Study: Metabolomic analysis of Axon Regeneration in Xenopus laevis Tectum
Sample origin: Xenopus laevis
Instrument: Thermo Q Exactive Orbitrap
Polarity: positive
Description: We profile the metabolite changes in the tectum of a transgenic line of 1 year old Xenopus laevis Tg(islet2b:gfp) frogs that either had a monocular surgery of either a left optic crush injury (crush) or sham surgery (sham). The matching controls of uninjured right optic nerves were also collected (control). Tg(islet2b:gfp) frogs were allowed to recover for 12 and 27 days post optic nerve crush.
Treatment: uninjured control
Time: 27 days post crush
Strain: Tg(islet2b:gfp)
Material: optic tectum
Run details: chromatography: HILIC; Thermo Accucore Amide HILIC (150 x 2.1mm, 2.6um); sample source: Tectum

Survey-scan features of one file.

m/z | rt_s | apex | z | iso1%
365.1557 | 184 | 2.9e5 | 1 | 26
127.1227 | 184 | 2.9e5 | - | -
520.3306 | 184 | 2.9e5 | 1 | 26
270.3143 | 184 | 2.9e5 | 1 | 11
277.1129 | 184 | 2.8e5 | 1 | 22
144.9817 | 184 | 2.8e5 | - | -
155.1173 | 184 | 2.8e5 | - | -
409.1818 | 184 | 2.8e5 | - | -
308.2419 | 184 | 2.7e5 | 1 | 15
321.1297 | 184 | 2.7e5 | 1 | 21
338.2594 | 184 | 2.6e5 | 1 | 19
124.0867 | 184 | 2.6e5 | - | -
337.1450 | 184 | 2.6e5 | 1 | 27
553.3115 | 184 | 2.6e5 | 1 | 32
137.0453 | 184 | 2.6e5 | - | -
114.1276 | 184 | 2.6e5 | - | -
240.1796 | 184 | 2.5e5 | 1 | 18
91.0543 | 184 | 2.5e5 | - | -
708.4863 | 184 | 2.4e5 | 1 | 36
312.3612 | 184 | 2.4e5 | 1 | 21
158.1534 | 184 | 2.4e5 | - | -
597.3375 | 184 | 2.4e5 | 1 | 43
437.2339 | 184 | 2.3e5 | 1 | 16
453.2078 | 184 | 2.3e5 | - | -
654.3952 | 184 | 2.3e5 | - | -
187.1434 | 184 | 2.2e5 | - | -
374.3401 | 184 | 2.2e5 | 1 | 37
522.3172 | 184 | 2.2e5 | 1 | 23
330.3141 | 184 | 2.1e5 | 1 | 21
372.2576 | 184 | 2.1e5 | 1 | 9
215.1247 | 184 | 2.1e5 | - | -
302.2831 | 184 | 2.1e5 | - | -
220.2052 | 184 | 2.0e5 | - | -
212.1484 | 184 | 2.0e5 | - | -
277.1039 | 184 | 2.0e5 | - | -
641.3636 | 184 | 1.9e5 | 1 | 43
101.1074 | 184 | 1.9e5 | - | -
251.1844 | 184 | 1.9e5 | - | -
444.3301 | 184 | 1.9e5 | 1 | 27
631.2986 | 184 | 1.9e5 | - | -
331.2076 | 184 | 1.9e5 | 1 | 20
493.3115 | 184 | 1.9e5 | 1 | 37
193.1329 | 184 | 1.9e5 | - | -
119.1177 | 184 | 1.8e5 | - | -
336.2729 | 184 | 1.8e5 | - | -
537.3378 | 184 | 1.8e5 | 1 | 25
186.1846 | 184 | 1.7e5 | - | -
200.2002 | 184 | 1.7e5 | - | -
564.3566 | 184 | 1.7e5 | - | -
172.1690 | 184 | 1.7e5 | - | -
285.3268 | 184 | 1.7e5 | - | -
587.2725 | 184 | 1.7e5 | 1 | 33
180.1740 | 184 | 1.7e5 | - | -
296.2420 | 184 | 1.6e5 | - | -
698.4212 | 184 | 1.6e5 | - | -
148.0963 | 184 | 1.6e5 | - | -
286.3092 | 184 | 1.6e5 | - | -
255.1558 | 184 | 1.5e5 | - | -
214.2158 | 184 | 1.5e5 | - | -
752.5126 | 184 | 1.5e5 | 1 | 42
129.1384 | 184 | 1.5e5 | - | -
195.1221 | 184 | 1.5e5 | - | -
245.1639 | 184 | 1.5e5 | - | -
230.2470 | 184 | 1.4e5 | - | -
71.0819 | 184 | 1.4e5 | - | -
316.3198 | 184 | 1.4e5 | - | -
581.3636 | 184 | 1.4e5 | - | -
272.2936 | 184 | 1.4e5 | - | -
340.3924 | 184 | 1.4e5 | - | -
144.1379 | 184 | 1.4e5 | - | -
222.1692 | 184 | 1.4e5 | - | -
527.2725 | 184 | 1.4e5 | 1 | 35
509.2857 | 184 | 1.4e5 | - | -
478.2910 | 184 | 1.4e5 | - | -
497.2339 | 184 | 1.3e5 | - | -
543.2463 | 184 | 1.3e5 | - | -
242.2469 | 184 | 1.3e5 | - | -
389.2556 | 184 | 1.3e5 | - | -
675.3246 | 184 | 1.3e5 | - | -
214.2521 | 184 | 1.3e5 | - | -
416.2835 | 184 | 1.3e5 | - | -
200.2365 | 184 | 1.3e5 | - | -
205.0787 | 184 | 1.3e5 | - | -
371.0907 | 184 | 1.3e5 | - | -
280.2989 | 184 | 1.2e5 | - | -
625.3897 | 184 | 1.2e5 | - | -
719.3509 | 184 | 1.2e5 | - | -
150.1272 | 184 | 1.2e5 | - | -
82.0529 | 184 | 1.2e5 | - | -
685.3896 | 184 | 1.2e5 | 1 | 40
472.3613 | 184 | 1.2e5 | - | -
460.2744 | 184 | 1.2e5 | 1 | 22
334.2857 | 184 | 1.2e5 | - | -
86.0967 | 198 | 5.4e5 | - | -
102.0914 | 199 | 3.8e5 | - | -
88.1124 | 199 | 2.0e5 | - | -
300.3249 | 209 | 1.5e6 | - | -
105.0424 | 209 | 1.4e6 | 1 | 5
167.1537 | 209 | 1.1e6 | 1 | 10
88.1124 | 209 | 1.1e6 | 1 | 6
113.1073 | 209 | 1.0e6 | - | -
146.1171 | 209 | 9.8e5 | - | -
125.1071 | 209 | 9.5e5 | - | -
282.3146 | 209 | 9.1e5 | 1 | 20
105.1104 | 209 | 5.3e5 | - | -
69.0453 | 209 | 4.2e5 | - | -
97.0762 | 209 | 4.1e5 | - | -
273.1662 | 209 | 3.9e5 | - | -
263.0879 | 209 | 3.9e5 | - | -
346.3091 | 209 | 3.8e5 | - | -
217.1040 | 209 | 3.8e5 | - | -
95.0606 | 209 | 3.7e5 | - | -
118.0862 | 209 | 3.7e5 | - | -
79.9901 | 209 | 3.6e5 | - | -
261.1299 | 209 | 2.9e5 | - | -
81.0451 | 209 | 2.9e5 | - | -
87.1001 | 209 | 2.4e5 | - | -
312.2885 | 209 | 2.3e5 | - | -
123.0789 | 209 | 2.3e5 | - | -
296.2937 | 209 | 2.3e5 | - | -
313.1973 | 209 | 1.9e5 | - | -
326.3769 | 209 | 1.9e5 | - | -
284.3386 | 209 | 1.8e5 | - | -
101.1075 | 209 | 1.8e5 | - | -
368.4237 | 209 | 1.4e5 | - | -
203.1748 | 209 | 1.4e5 | - | -
132.1016 | 209 | 1.2e5 | - | -
320.2935 | 209 | 1.2e5 | - | -
760.5822 | 213 | 1.7e5 | 1 | 46
732.5509 | 213 | 1.4e5 | 1 | 44
140.1430 | 216 | 1.4e6 | 1 | 9
360.3611 | 216 | 1.3e6 | 1 | 30
233.2005 | 216 | 1.2e6 | 1 | 14
153.1382 | 216 | 1.2e6 | 1 | 9
130.1588 | 216 | 1.1e6 | 1 | 7
102.0915 | 216 | 1.1e6 | - | -
279.0924 | 216 | 1.1e6 | 1 | 18
111.0917 | 216 | 1.1e6 | 1 | 6
318.2911 | 216 | 1.1e6 | 1 | 19
118.0862 | 216 | 1.0e6 | - | -
195.1486 | 216 | 9.9e5 | 1 | 10
217.1040 | 216 | 9.6e5 | - | -
273.1663 | 216 | 9.2e5 | 1 | 12
285.2890 | 216 | 7.9e5 | 1 | 12
352.1811 | 216 | 7.7e5 | 1 | 23
182.1898 | 216 | 7.1e5 | 1 | 12
263.0880 | 216 | 6.8e5 | 1 | 17
314.3042 | 216 | 6.8e5 | 1 | 16
305.1559 | 216 | 6.6e5 | 1 | 17
261.1300 | 216 | 6.5e5 | - | -
155.1174 | 216 | 6.5e5 | 1 | 11
346.3092 | 216 | 6.4e5 | 1 | 26
353.1441 | 216 | 6.3e5 | 1 | 27
313.3201 | 216 | 6.1e5 | 1 | 22
344.2266 | 216 | 6.0e5 | 1 | 15
118.1226 | 216 | 5.9e5 | - | -
271.2735 | 216 | 5.7e5 | - | -
228.2679 | 216 | 5.6e5 | 1 | 16
208.1173 | 216 | 5.5e5 | - | -
296.2938 | 216 | 5.4e5 | - | -
299.3047 | 216 | 5.4e5 | 1 | 20
127.1228 | 216 | 5.2e5 | - | -
576.4084 | 216 | 4.7e5 | 1 | 39
196.2054 | 216 | 4.6e5 | 1 | 17
312.2885 | 216 | 4.6e5 | 1 | 18
318.2781 | 216 | 4.6e5 | 1 | 21
248.2212 | 216 | 4.4e5 | 1 | 14
349.1820 | 216 | 4.3e5 | 1 | 16
532.3824 | 216 | 4.3e5 | 1 | 30
313.1974 | 216 | 4.2e5 | - | -
158.1535 | 216 | 3.7e5 | - | -
270.2782 | 216 | 3.6e5 | - | -
101.1156 | 216 | 3.2e5 | - | -
326.3770 | 216 | 3.2e5 | 1 | 23
308.2420 | 216 | 3.1e5 | - | -
193.1330 | 216 | 3.1e5 | - | -
215.1248 | 216 | 3.1e5 | - | -
203.1748 | 216 | 3.1e5 | - | -
348.3248 | 216 | 3.0e5 | 1 | 16
144.9817 | 216 | 3.0e5 | - | -
155.1538 | 216 | 2.9e5 | - | -
324.1500 | 216 | 2.9e5 | 1 | 17
114.1277 | 216 | 2.8e5 | - | -
143.1175 | 216 | 2.8e5 | - | -
116.1070 | 216 | 2.8e5 | - | -
277.1131 | 216 | 2.7e5 | - | -
316.3200 | 216 | 2.7e5 | 1 | 21
144.1379 | 216 | 2.7e5 | - | -
368.4238 | 216 | 2.6e5 | 1 | 24
132.1016 | 216 | 2.5e5 | - | -
488.3562 | 216 | 2.5e5 | 1 | 33
378.1967 | 216 | 2.4e5 | 1 | 20
242.2834 | 216 | 2.4e5 | - | -
156.1379 | 216 | 2.4e5 | - | -
393.2080 | 216 | 2.4e5 | - | -
172.1690 | 216 | 2.3e5 | - | -
228.2315 | 216 | 2.2e5 | - | -
148.0964 | 216 | 2.2e5 | - | -
126.1275 | 216 | 2.2e5 | - | -
365.1560 | 216 | 2.2e5 | - | -
119.1178 | 216 | 2.2e5 | - | -
240.1797 | 216 | 2.2e5 | 1 | 4
136.1117 | 216 | 2.1e5 | - | -
258.2782 | 216 | 2.1e5 | 1 | 22
493.3118 | 216 | 2.0e5 | 1 | 28
302.2831 | 216 | 2.0e5 | - | -
553.3118 | 216 | 2.0e5 | - | -
337.1452 | 216 | 2.0e5 | - | -
212.1486 | 216 | 1.9e5 | - | -
328.2318 | 216 | 1.9e5 | - | -
420.2434 | 216 | 1.9e5 | 1 | 27
196.1690 | 216 | 1.9e5 | - | -
374.3404 | 216 | 1.9e5 | - | -
321.1299 | 216 | 1.9e5 | - | -
566.3435 | 216 | 1.8e5 | - | -
272.2938 | 216 | 1.8e5 | - | -
331.2078 | 216 | 1.8e5 | - | -
255.1558 | 216 | 1.8e5 | - | -
202.1795 | 216 | 1.8e5 | - | -
444.3303 | 216 | 1.8e5 | - | -
270.3145 | 216 | 1.7e5 | - | -
195.1222 | 216 | 1.7e5 | - | -
216.1952 | 216 | 1.7e5 | - | -
537.3379 | 216 | 1.7e5 | 1 | 44
581.3640 | 216 | 1.6e5 | 1 | 36
366.2909 | 216 | 1.6e5 | - | -
200.2002 | 216 | 1.6e5 | - | -
296.2421 | 216 | 1.6e5 | - | -
336.2731 | 216 | 1.5e5 | - | -
222.1693 | 216 | 1.5e5 | - | -
186.1847 | 216 | 1.5e5 | - | -
409.1819 | 216 | 1.5e5 | - | -
116.1433 | 216 | 1.5e5 | - | -
251.1845 | 216 | 1.5e5 | - | -
184.2054 | 216 | 1.5e5 | - | -
159.1124 | 216 | 1.5e5 | - | -
312.3614 | 216 | 1.4e5 | - | -
212.2002 | 216 | 1.4e5 | - | -
230.2471 | 216 | 1.4e5 | - | -
242.2470 | 216 | 1.4e5 | - | -
162.1272 | 216 | 1.4e5 | - | -
138.1273 | 216 | 1.4e5 | - | -
597.3380 | 216 | 1.4e5 | - | -
210.1594 | 216 | 1.4e5 | - | -
280.2990 | 216 | 1.4e5 | - | -
166.1222 | 216 | 1.4e5 | - | -
91.0544 | 216 | 1.4e5 | - | -
272.1847 | 216 | 1.4e5 | - | -
330.3140 | 216 | 1.3e5 | - | -
285.3270 | 216 | 1.3e5 | 1 | 29
625.3900 | 216 | 1.3e5 | 1 | 33
210.1329 | 216 | 1.3e5 | - | -
122.0963 | 216 | 1.3e5 | - | -
338.2595 | 216 | 1.3e5 | - | -
371.0910 | 216 | 1.3e5 | - | -
272.2575 | 216 | 1.3e5 | - | -
250.2004 | 216 | 1.3e5 | - | -
126.1105 | 216 | 1.3e5 | - | -
481.2601 | 216 | 1.3e5 | - | -
641.3641 | 216 | 1.2e5 | - | -
254.2834 | 216 | 1.2e5 | - | -
522.3175 | 216 | 1.2e5 | 1 | 31
587.2727 | 216 | 1.2e5 | - | -
286.3094 | 216 | 1.2e5 | - | -
146.9799 | 216 | 1.2e5 | - | -
129.1384 | 216 | 1.2e5 | - | -
171.1486 | 223 | 9.5e5 | - | -
302.2870 | 223 | 3.1e5 | - | -
111.0917 | 227 | 1.4e6 | 1 | 5
125.1071 | 227 | 1.4e6 | 1 | 9
141.1382 | 227 | 1.2e6 | 1 | 9
300.3251 | 227 | 1.0e6 | 1 | 19
113.1073 | 227 | 8.7e5 | - | -
139.1226 | 227 | 8.6e5 | 1 | 7
153.1382 | 227 | 8.5e5 | 1 | 8
88.1124 | 227 | 8.5e5 | - | -
167.1538 | 227 | 8.1e5 | - | -
282.3146 | 227 | 6.8e5 | 1 | 23
97.0762 | 227 | 6.7e5 | - | -
195.1487 | 227 | 6.1e5 | - | -
360.3612 | 227 | 6.0e5 | 1 | 29
87.0920 | 227 | 5.7e5 | - | -
318.2911 | 227 | 5.7e5 | 1 | 17
279.0924 | 227 | 5.2e5 | 1 | 16
146.1172 | 227 | 4.9e5 | - | -
352.1812 | 227 | 4.4e5 | 1 | 27
155.1174 | 227 | 4.3e5 | - | -
79.9902 | 227 | 4.2e5 | - | -
118.1226 | 227 | 4.1e5 | - | -
118.0862 | 227 | 3.6e5 | - | -
81.0451 | 227 | 3.4e5 | - | -
273.1663 | 227 | 3.3e5 | - | -
285.2890 | 227 | 3.3e5 | - | -
263.0880 | 227 | 3.1e5 | - | -
217.1040 | 227 | 3.1e5 | - | -
127.1228 | 227 | 3.0e5 | - | -
208.1173 | 227 | 2.9e5 | - | -
346.3092 | 227 | 2.8e5 | - | -
95.0606 | 227 | 2.8e5 | - | -
271.2735 | 227 | 2.8e5 | - | -
314.3042 | 227 | 2.6e5 | - | -
313.3202 | 227 | 2.6e5 | - | -
143.1175 | 227 | 2.4e5 | - | -
261.1300 | 227 | 2.3e5 | - | -
228.2679 | 227 | 2.2e5 | 1 | 11
313.1974 | 227 | 2.1e5 | - | -
123.0790 | 227 | 2.0e5 | - | -
193.1330 | 227 | 2.0e5 | - | -
101.1075 | 227 | 2.0e5 | - | -
349.1820 | 227 | 1.9e5 | - | -
69.0453 | 227 | 1.9e5 | - | -
299.3047 | 227 | 1.8e5 | - | -
126.1275 | 227 | 1.8e5 | - | -
296.2938 | 227 | 1.8e5 | - | -
240.1798 | 227 | 1.7e5 | - | -
210.1595 | 227 | 1.7e5 | - | -
166.1222 | 227 | 1.7e5 | - | -
114.1277 | 227 | 1.7e5 | - | -
222.1693 | 227 | 1.7e5 | - | -
312.2886 | 227 | 1.7e5 | - | -
144.1379 | 227 | 1.7e5 | - | -
378.1967 | 227 | 1.6e5 | - | -
328.2317 | 227 | 1.6e5 | - | -
336.2732 | 227 | 1.5e5 | 1 | 18
318.2781 | 227 | 1.5e5 | - | -
296.2422 | 227 | 1.4e5 | - | -
277.1131 | 227 | 1.4e5 | - | -
270.2782 | 227 | 1.4e5 | - | -
250.2004 | 227 | 1.3e5 | - | -
129.1020 | 227 | 1.3e5 | - | -
393.2081 | 227 | 1.3e5 | - | -
493.3119 | 227 | 1.3e5 | - | -
316.3199 | 227 | 1.2e5 | - | -
97.0762 | 231 | 1.3e6 | 1 | 4
139.1226 | 231 | 1.2e6 | 1 | 9
153.1382 | 231 | 1.1e6 | 1 | 10
146.1171 | 231 | 9.2e5 | - | -
158.1534 | 231 | 8.1e5 | - | -
318.2910 | 231 | 7.8e5 | 1 | 21
195.1486 | 231 | 7.2e5 | - | -
130.1587 | 231 | 7.1e5 | 1 | 6
155.1174 | 231 | 6.0e5 | 1 | 7
101.1156 | 231 | 6.0e5 | - | -
279.0923 | 231 | 5.9e5 | 1 | 20
140.1429 | 231 | 5.5e5 | 1 | 8
95.0606 | 231 | 5.4e5 | - | -
118.0862 | 231 | 5.3e5 | - | -
196.2053 | 231 | 5.2e5 | 1 | 14
352.1811 | 231 | 5.2e5 | 1 | 19
81.0451 | 231 | 5.2e5 | - | -
273.1662 | 231 | 5.1e5 | 1 | 11
127.1227 | 231 | 4.6e5 | - | -
103.1312 | 231 | 4.5e5 | - | -
285.2890 | 231 | 4.5e5 | 1 | 18
576.4084 | 231 | 4.5e5 | 1 | 38
532.3824 | 231 | 4.4e5 | 1 | 33
620.4346 | 231 | 4.4e5 | 1 | 29
182.1898 | 231 | 4.4e5 | 1 | 13
344.2266 | 231 | 4.4e5 | 1 | 16
305.1559 | 231 | 4.2e5 | 1 | 12
217.1040 | 231 | 4.2e5 | - | -
353.1439 | 231 | 4.2e5 | 1 | 25
143.1175 | 231 | 3.9e5 | 1 | 11
313.3201 | 231 | 3.8e5 | 1 | 20
308.2419 | 231 | 3.8e5 | - | -
123.0789 | 231 | 3.8e5 | - | -
208.1173 | 231 | 3.6e5 | - | -
261.1299 | 231 | 3.5e5 | - | -
388.2525 | 231 | 3.5e5 | 1 | 20
313.1973 | 231 | 3.5e5 | 1 | 13
69.0453 | 231 | 3.4e5 | - | -
432.2788 | 231 | 3.4e5 | 1 | 15
129.1020 | 231 | 3.3e5 | - | -
300.2006 | 231 | 3.1e5 | 1 | 16
126.1275 | 231 | 3.0e5 | - | -
101.1075 | 231 | 3.0e5 | - | -
314.3041 | 231 | 3.0e5 | 1 | 18
664.4606 | 231 | 2.9e5 | 1 | 48
193.1330 | 231 | 2.8e5 | - | -
87.1001 | 231 | 2.7e5 | - | -
114.1277 | 231 | 2.7e5 | - | -
271.2734 | 231 | 2.7e5 | - | -
166.1222 | 231 | 2.7e5 | - | -
349.1819 | 231 | 2.7e5 | 1 | 16
708.4867 | 231 | 2.6e5 | 1 | 43
144.1379 | 231 | 2.5e5 | - | -
488.3563 | 231 | 2.4e5 | 1 | 31
476.3048 | 231 | 2.3e5 | 1 | 20
299.3046 | 231 | 2.3e5 | 1 | 20
318.2780 | 231 | 2.3e5 | 1 | 27
203.1748 | 231 | 2.2e5 | - | -
312.2884 | 231 | 2.2e5 | 1 | 27
270.2782 | 231 | 2.1e5 | 1 | 23
116.1069 | 231 | 1.9e5 | - | -
378.1966 | 231 | 1.9e5 | - | -
210.1329 | 231 | 1.9e5 | - | -
210.1594 | 231 | 1.9e5 | - | -
222.1693 | 231 | 1.8e5 | - | -
336.2731 | 231 | 1.7e5 | - | -
240.1797 | 231 | 1.7e5 | - | -
